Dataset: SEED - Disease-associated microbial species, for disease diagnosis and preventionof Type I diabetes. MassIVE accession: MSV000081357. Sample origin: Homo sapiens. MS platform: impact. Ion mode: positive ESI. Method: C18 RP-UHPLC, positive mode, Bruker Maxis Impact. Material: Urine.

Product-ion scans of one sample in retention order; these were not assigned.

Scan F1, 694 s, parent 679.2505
158.9663 4.3,
226.9521 7.9,
337.1072 54.5,
338.1092 13.5,
365.1372 100.0,
366.1393 22.9,
676.4759 4.3,
677.4453 4.4

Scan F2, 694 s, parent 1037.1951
226.9515 8.3,
227.2018 3.3,
255.2336 2.8,
362.9296 4.4,
430.9154 4.3,
498.8965 3.2,
566.8859 2.2,
1034.6521 1.6,
1035.1908 1.5,
1037.1943 100.0

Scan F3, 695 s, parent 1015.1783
226.9527 9.4,
227.2007 2.3,
265.9629 3.4,
283.2631 2.0,
362.9258 4.7,
401.9366 4.0,
430.9172 5.1,
469.9276 2.9,
1013.1643 4.1,
1015.1826 100.0

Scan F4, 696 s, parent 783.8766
226.9522 0.6,
438.2882 0.5,
496.3296 0.8,
780.5396 0.6,
782.3040 0.6,
783.8777 100.0

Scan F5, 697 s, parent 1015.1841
158.9662 2.8,
226.9518 6.3,
227.2048 3.3,
265.9666 2.7,
337.1084 2.3,
362.9315 2.2,
401.9374 2.1,
430.9178 2.4,
605.9040 2.2,
1015.1814 100.0

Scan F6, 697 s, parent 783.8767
226.9533 0.6,
467.3099 0.7,
782.2916 0.9,
783.8774 100.0

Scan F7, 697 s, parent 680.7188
226.9515 4.7,
270.9812 4.5,
337.1060 55.4,
338.1088 8.8,
365.1376 100.0,
366.1431 21.4,
409.2669 4.8,
680.7204 39.0

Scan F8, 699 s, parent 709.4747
226.9512 10.7,
365.1372 73.3,
366.1379 18.0,
686.8041 68.1,
687.1398 100.0,
687.4715 67.6,
687.8088 25.2,
706.1417 8.3,
706.4873 15.2,
707.4861 17.4

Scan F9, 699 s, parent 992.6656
226.9538 8.8,
227.2030 2.1,
255.2326 2.4,
447.9033 3.5,
988.7037 2.5,
989.2110 5.2,
989.6915 1.8,
990.1857 2.1,
990.6381 2.2,
992.6641 100.0

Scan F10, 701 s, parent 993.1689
226.9523 5.1,
255.2335 1.6,
362.9314 2.1,
430.9063 2.1,
447.8972 2.5,
989.2050 2.0,
990.6627 2.1,
991.1592 2.6,
991.6476 2.7,
993.1694 100.0

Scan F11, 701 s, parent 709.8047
365.1387 100.0,
366.1406 23.9,
686.8030 99.3,
687.1403 85.7,
687.4744 87.3,
687.8057 44.7,
688.1429 20.0,
706.4827 16.9,
706.8216 14.6,
707.4918 31.1

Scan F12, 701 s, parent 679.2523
158.9653 5.4,
226.9539 6.6,
337.1048 45.6,
338.1085 9.5,
365.1369 100.0,
366.1403 19.9,
367.1467 4.0
